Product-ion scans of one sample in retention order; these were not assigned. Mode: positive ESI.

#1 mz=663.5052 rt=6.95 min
m/z 171.1378, intensità 100
m/z 255.2317, intensità 95
m/z 227.2004, intensità 48
m/z 199.1691, intensità 44
m/z 256.2350, intensità 14
m/z 172.1411, intensità 9
m/z 228.2031, intensità 6
m/z 200.1731, intensità 6

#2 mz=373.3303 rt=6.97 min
m/z 311.2956, intensità 100
m/z 312.2970, intensità 31
m/z 95.0827, intensità 19
m/z 97.1023, intensità 10
m/z 371.3430, intensità 8
m/z 311.3675, intensità 6
m/z 201.1525, intensità 5
m/z 138.1362, intensità 5
m/z 163.1195, intensità 5
m/z 227.1957, intensità 5
m/z 251.1322, intensità 5
m/z 95.0501, intensità 4
m/z 123.0447, intensità 4
m/z 267.2671, intensità 4
m/z 85.0995, intensità 4
m/z 281.2485, intensità 4
m/z 313.2942, intensità 4
m/z 109.0962, intensità 3
m/z 123.1216, intensità 3

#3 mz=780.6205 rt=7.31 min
m/z 780.6219, intensità 100
m/z 227.2006, intensità 36
m/z 228.2023, intensità 5
m/z 255.2312, intensità 3
m/z 199.1679, intensità 3
m/z 184.0706, intensità 2
m/z 283.2684, intensità 2
m/z 367.3576, intensità 2
m/z 256.2386, intensità 1
m/z 311.3009, intensità 1
m/z 368.3629, intensità 1
m/z 171.1384, intensità 1
m/z 229.2107, intensità 1
m/z 777.5477, intensità 1
m/z 271.2229, intensità 1
m/z 359.2745, intensità 1
m/z 735.5380, intensità 1
m/z 518.9351, intensità 1
m/z 109.0982, intensità 1
m/z 124.9995, intensità 1
m/z 776.5063, intensità 1

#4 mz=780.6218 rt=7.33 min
m/z 780.6226, intensità 100
m/z 227.1998, intensità 33
m/z 367.3573, intensità 5
m/z 199.1673, intensità 5
m/z 255.2287, intensità 4
m/z 228.2057, intensità 4
m/z 171.1348, intensità 3
m/z 311.2924, intensità 3
m/z 143.1039, intensità 3
m/z 283.2653, intensità 2
m/z 184.0712, intensità 2
m/z 368.3653, intensità 2
m/z 776.5148, intensità 2
m/z 89.0585, intensità 1
m/z 175.1292, intensità 1
m/z 177.1131, intensità 1
m/z 778.5504, intensità 1
m/z 118.0933, intensità 1
m/z 312.3008, intensità 1
m/z 200.1721, intensità 1
m/z 81.0695, intensità 1
m/z 229.2086, intensità 1
m/z 271.2257, intensità 1
m/z 445.3599, intensità 1

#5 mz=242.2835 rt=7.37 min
m/z 242.2828, intensità 100
m/z 81.0684, intensità 17
m/z 226.9219, intensità 15

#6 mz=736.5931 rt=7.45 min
m/z 736.5921, intensità 100
m/z 227.1994, intensità 47
m/z 228.2020, intensità 3
m/z 117.0885, intensità 3
m/z 143.1053, intensità 2
m/z 311.2921, intensità 2
m/z 367.3559, intensità 2
m/z 255.2326, intensità 2
m/z 229.2033, intensità 1
m/z 734.5150, intensità 1
m/z 692.5435, intensità 1
m/z 175.1337, intensità 1
m/z 733.4972, intensità 1
m/z 291.2207, intensità 1

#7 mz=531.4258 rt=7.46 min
m/z 255.2314, intensità 100
m/z 227.2010, intensità 88
m/z 171.1373, intensità 86
m/z 199.1687, intensità 73
m/z 256.2333, intensità 15
m/z 228.2035, intensità 11
m/z 200.1730, intensità 6
m/z 172.1416, intensità 5
m/z 85.0994, intensità 4
m/z 109.1007, intensità 3
m/z 83.0816, intensità 3
m/z 299.9074, intensità 3
m/z 177.1310, intensità 3
m/z 319.1340, intensità 3
m/z 79.0516, intensità 2
m/z 349.3430, intensità 2
m/z 253.9832, intensità 2

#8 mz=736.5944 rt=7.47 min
m/z 736.5927, intensità 100
m/z 227.2013, intensità 29
m/z 143.1064, intensità 6
m/z 311.2946, intensità 6
m/z 199.1671, intensità 5
m/z 228.2043, intensità 4
m/z 117.0901, intensità 3
m/z 255.2324, intensità 3
m/z 115.1124, intensità 2
m/z 175.1344, intensità 2
m/z 171.1371, intensità 2
m/z 283.2608, intensità 2
m/z 144.1092, intensità 1
m/z 367.3492, intensità 1
m/z 233.1774, intensità 1
m/z 734.4994, intensità 1
m/z 159.1167, intensità 1
m/z 733.5320, intensità 1
m/z 312.3017, intensità 1
m/z 691.5379, intensità 1
m/z 256.2347, intensità 1
m/z 115.0820, intensità 1
m/z 359.2776, intensità 1
m/z 99.0832, intensità 1
m/z 284.2645, intensità 1
m/z 733.9861, intensità 1
m/z 95.0825, intensità 1
m/z 116.0616, intensità 1
m/z 149.1300, intensità 1
m/z 159.0687, intensità 1
m/z 97.1009, intensità 1
m/z 204.1500, intensità 1
m/z 244.1672, intensità 1
m/z 513.0784, intensità 1

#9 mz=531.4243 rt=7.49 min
m/z 255.2316, intensità 100
m/z 171.1371, intensità 99
m/z 256.2327, intensità 22
m/z 172.1409, intensità 15
m/z 199.1648, intensità 7
m/z 528.4450, intensità 7
m/z 122.1063, intensità 5
m/z 227.2041, intensità 5
m/z 97.1040, intensità 5
m/z 144.0262, intensità 5
m/z 257.2354, intensità 4
m/z 250.9754, intensità 4
m/z 163.1139, intensità 4
m/z 455.3734, intensità 4
m/z 120.0559, intensità 3
m/z 89.0078, intensità 3
m/z 164.1056, intensità 3
m/z 283.2726, intensità 3
m/z 82.0662, intensità 3
m/z 199.1398, intensità 3
m/z 245.1306, intensità 3
m/z 271.1877, intensità 3
m/z 144.0934, intensità 3
m/z 121.8733, intensità 2
m/z 254.9117, intensità 2
m/z 131.0888, intensità 2
m/z 172.1157, intensità 2
m/z 333.2806, intensità 2
m/z 83.0853, intensità 2
m/z 252.2422, intensità 2
m/z 299.6934, intensità 2
m/z 528.3051, intensità 2

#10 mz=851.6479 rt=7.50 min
m/z 227.1998, intensità 100
m/z 255.2314, intensità 94
m/z 256.2346, intensità 16
m/z 228.2026, intensità 14

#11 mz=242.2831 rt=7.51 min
m/z 242.2834, intensità 100
m/z 191.1824, intensità 13
m/z 99.1143, intensità 8

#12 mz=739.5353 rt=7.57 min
m/z 739.5334, intensità 100
m/z 171.1384, intensità 2
m/z 310.2813, intensità 2
m/z 309.2777, intensità 1
m/z 735.5906, intensità 1
m/z 457.2810, intensità 1
m/z 736.5903, intensità 1
m/z 283.2670, intensità 1
m/z 227.2031, intensità 1
m/z 736.5012, intensità 1
m/z 228.1977, intensità 1
m/z 595.4242, intensità 1
m/z 499.4445, intensità 1
m/z 393.3817, intensità 1

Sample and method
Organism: Homo sapiens
Acquired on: maXis
Study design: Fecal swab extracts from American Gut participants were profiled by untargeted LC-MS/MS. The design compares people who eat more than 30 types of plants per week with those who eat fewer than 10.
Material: feces (swab extract)
Extract: 90% ethanol-water
Study: AMG Veg 500 09222016
Keywords: fecal, American Gut, plant eaters
Repository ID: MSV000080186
